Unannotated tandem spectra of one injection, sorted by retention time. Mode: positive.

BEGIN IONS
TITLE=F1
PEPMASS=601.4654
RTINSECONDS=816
100.126 11
125.098 9
132.064 8
146.084 9
162.896 9
164.060 8
164.921 8
175.127 8
191.136 11
202.086 8
207.007 10
217.894 9
223.187 13
254.923 9
299.248 9
311.193 8
313.107 7
315.045 9
321.244 11
325.223 12
329.178 9
337.193 7
351.236 8
393.299 7
405.310 8
424.762 9
440.293 8
471.319 8
472.022 8
480.127 9
489.186 7
490.172 8
541.801 8
557.406 8
599.395 8
601.463 100
END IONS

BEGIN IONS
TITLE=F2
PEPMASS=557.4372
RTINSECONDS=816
101.071 5
122.092 3
123.081 3
139.142 3
151.107 3
161.981 4
167.057 3
179.029 3
183.856 3
187.062 5
187.137 3
192.146 3
195.000 3
307.202 4
318.218 3
327.227 3
328.245 3
330.254 3
341.235 4
372.392 3
390.344 3
391.322 3
394.032 4
418.205 3
444.922 4
465.258 3
477.223 3
503.254 3
509.328 3
537.230 3
554.323 3
554.861 3
555.317 4
555.389 7
555.483 3
557.439 100
END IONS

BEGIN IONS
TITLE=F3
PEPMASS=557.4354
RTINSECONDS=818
101.072 8
179.865 5
187.061 9
215.110 5
223.957 5
237.102 4
250.078 4
260.963 4
261.127 4
263.228 4
270.074 5
284.293 6
290.825 5
295.153 6
302.831 5
315.073 4
325.209 5
328.087 5
329.236 5
344.039 4
368.986 5
379.716 5
388.034 5
421.222 4
429.166 6
464.243 6
465.323 5
467.405 5
508.413 6
511.240 6
511.407 5
540.178 4
541.500 5
543.435 5
555.449 5
557.440 100
END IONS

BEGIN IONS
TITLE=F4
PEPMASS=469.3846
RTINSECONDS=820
107.965 2
132.986 2
150.054 2
158.962 2
162.914 2
173.136 2
212.143 2
243.232 2
248.070 2
258.001 2
266.853 2
267.077 2
270.070 3
276.260 2
279.132 2
285.068 2
285.810 2
287.752 2
302.814 2
310.748 2
321.234 2
327.227 2
329.070 2
330.182 2
397.354 2
410.368 2
414.773 3
422.884 2
431.834 2
450.470 2
450.917 2
452.527 3
454.042 2
467.207 2
467.541 2
469.384 100
END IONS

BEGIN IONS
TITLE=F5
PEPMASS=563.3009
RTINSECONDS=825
121.100 10
141.929 10
143.083 9
184.901 12
223.032 10
223.056 9
226.938 10
248.186 10
255.012 11
256.264 10
267.942 9
268.905 11
282.281 10
285.810 9
286.089 10
296.986 10
310.313 17
327.011 11
332.998 11
335.309 10
336.974 9
340.259 9
357.846 11
385.786 9
402.075 10
407.110 12
428.147 10
443.126 19
462.255 10
497.806 11
535.296 19
536.258 11
552.056 9
560.380 11
561.421 19
563.298 100
END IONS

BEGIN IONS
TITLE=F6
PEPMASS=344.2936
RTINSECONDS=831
95.083 8
119.085 9
123.036 9
133.002 7
135.041 9
139.858 8
156.819 9
163.177 12
167.983 9
169.109 11
174.061 8
175.003 8
175.153 11
179.082 8
182.925 9
186.102 10
186.135 11
201.129 8
233.896 8
263.890 8
270.194 8
272.158 9
273.201 19
285.216 9
285.296 9
290.192 8
296.151 8
301.135 11
301.246 8
305.216 10
314.128 8
314.244 10
328.268 8
328.317 18
329.121 9
344.295 100
END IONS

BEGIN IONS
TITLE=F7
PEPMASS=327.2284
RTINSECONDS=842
51.070 6
71.924 7
111.126 6
117.955 6
118.969 7
130.954 6
141.095 6
152.837 8
159.118 7
167.139 6
179.074 6
197.080 6
202.869 12
210.877 11
210.993 7
215.887 10
218.888 8
220.864 12
222.854 8
230.879 7
231.878 11
233.906 12
235.892 9
238.881 9
243.887 10
247.916 8
251.909 7
253.139 7
258.889 10
261.899 7
263.889 6
285.299 7
325.105 6
325.217 11
325.333 10
327.229 100
END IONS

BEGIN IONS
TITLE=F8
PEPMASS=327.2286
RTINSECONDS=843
98.961 6
100.078 6
102.099 6
121.027 7
124.093 8
135.117 6
142.999 7
149.023 6
158.151 7
159.969 7
192.872 16
197.132 13
205.893 6
210.882 10
211.889 6
212.870 6
213.143 7
214.877 8
215.895 6
216.172 7
220.867 8
222.128 7
224.859 7
232.863 7
233.899 8
234.897 6
238.877 6
253.909 6
256.264 10
271.202 6
275.118 6
285.091 7
294.170 7
300.139 7
325.213 10
327.228 100
END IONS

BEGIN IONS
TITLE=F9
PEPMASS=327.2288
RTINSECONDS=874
62.994 7
98.962 8
112.989 8
115.955 7
116.970 11
126.963 7
126.999 9
127.982 7
147.118 6
158.962 13
174.163 8
174.863 6
176.980 8
190.895 6
194.864 12
195.870 7
210.887 7
212.869 7
215.754 6
217.887 20
218.907 7
219.169 7
220.071 7
220.862 11
222.863 8
230.867 6
233.898 14
235.892 10
238.878 14
240.873 12
243.917 7
244.150 8
253.117 6
264.885 7
325.209 16
327.228 100
END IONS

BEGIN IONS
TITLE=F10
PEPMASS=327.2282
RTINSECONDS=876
113.063 6
116.975 6
118.965 6
125.018 7
126.972 7
157.108 7
163.005 6
164.108 6
165.041 6
171.074 6
175.182 7
176.980 6
190.906 6
192.875 14
202.867 6
206.861 6
210.885 6
214.253 6
215.886 9
220.868 7
228.892 9
229.933 6
230.859 10
230.899 7
231.860 6
233.907 10
234.903 16
240.897 6
240.940 7
241.073 7
246.879 6
256.893 9
261.891 6
311.260 6
325.212 10
327.228 100
END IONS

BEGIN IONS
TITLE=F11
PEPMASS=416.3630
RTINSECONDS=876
64.964 8
105.066 9
119.085 8
122.081 7
123.078 7
130.114 9
135.083 9
137.056 13
142.060 7
149.102 7
150.068 8
151.074 100
152.077 8
162.067 7
163.073 9
163.114 13
164.081 9
168.990 10
176.070 8
178.099 8
189.130 7
191.101 14
192.117 8
205.122 9
220.145 9
245.033 17
249.073 7
282.088 9
293.135 7
302.987 7
311.972 7
347.124 8
357.278 8
369.185 7
373.282 7
416.364 47
END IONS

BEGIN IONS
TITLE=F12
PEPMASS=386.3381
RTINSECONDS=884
97.061 14
109.064 11
158.099 13
167.068 15
171.079 12
172.112 18
177.113 12
184.890 15
194.058 10
211.886 10
214.029 11
226.944 13
230.168 11
244.175 13
247.920 9
254.105 12
256.170 18
261.213 9
280.066 12
280.195 15
300.163 11
302.990 12
317.204 15
320.135 9
327.187 9
331.111 10
341.139 12
342.282 16
343.206 10
343.261 11
346.180 9
379.015 16
384.179 9
384.222 15
384.682 10
386.340 100
END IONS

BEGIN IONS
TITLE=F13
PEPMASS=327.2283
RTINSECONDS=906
75.904 10
108.076 8
109.100 8
110.099 8
117.960 12
118.966 10
120.966 11
126.972 9
156.083 9
159.135 7
161.006 9
171.084 9
192.873 14
195.945 7
202.868 8
205.881 10
210.881 19
212.868 8
215.886 16
216.892 16
217.876 7
220.870 12
228.885 9
230.874 8
233.898 18
235.894 10
238.881 15
243.884 14
245.029 8
256.878 10
261.897 12
271.204 10
283.275 8
295.228 8
325.217 12
327.228 100
END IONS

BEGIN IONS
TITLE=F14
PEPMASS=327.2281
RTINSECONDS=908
115.967 14
116.971 10
147.100 8
158.079 7
158.958 12
162.100 7
172.167 7
186.227 9
187.148 7
192.873 14
195.017 7
204.860 7
209.111 8
210.886 9
212.065 9
212.879 7
213.875 7
217.881 13
220.869 14
224.996 7
228.900 9
229.890 13
230.920 9
233.902 18
235.890 7
237.898 8
238.883 7
244.904 8
245.876 8
246.886 7
262.893 7
309.131 7
318.799 8
325.218 17
325.275 8
327.225 100
END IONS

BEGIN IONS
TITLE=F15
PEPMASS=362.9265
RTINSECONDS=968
100.108 9
132.984 8
136.060 6
144.086 8
149.128 7
149.154 11
158.966 100
159.964 8
160.969 9
162.009 6
168.874 6
172.907 8
182.896 14
183.011 7
183.961 7
192.075 9
206.967 7
221.187 7
226.953 26
227.286 7
240.034 7
254.077 8
260.179 7
263.087 11
271.170 6
272.143 8
287.207 8
317.290 8
318.208 7
319.169 7
327.299 6
336.092 6
346.115 7
360.362 9
361.227 10
361.357 8
END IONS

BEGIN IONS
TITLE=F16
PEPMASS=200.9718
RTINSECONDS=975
93.976 7
94.977 7
96.938 100
97.938 20
98.942 16
103.019 8
107.980 8
109.961 7
111.923 7
111.944 10
114.950 37
115.952 8
115.970 11
124.948 9
129.883 10
129.953 8
131.971 9
132.957 7
133.976 9
137.966 16
138.968 7
141.935 15
143.973 10
145.075 11
146.948 7
147.967 8
152.941 7
153.066 11
155.975 29
156.021 7
156.979 10
159.948 18
161.110 7
167.168 8
177.961 7
178.959 9
END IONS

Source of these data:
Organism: Homo sapiens
Acquired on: maXis
Study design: MS/MS data were collected from human stool samples in a time course study.
This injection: method: maXis instrument, MS/MS; material: stool
Data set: Human Stool Study from Human Stool
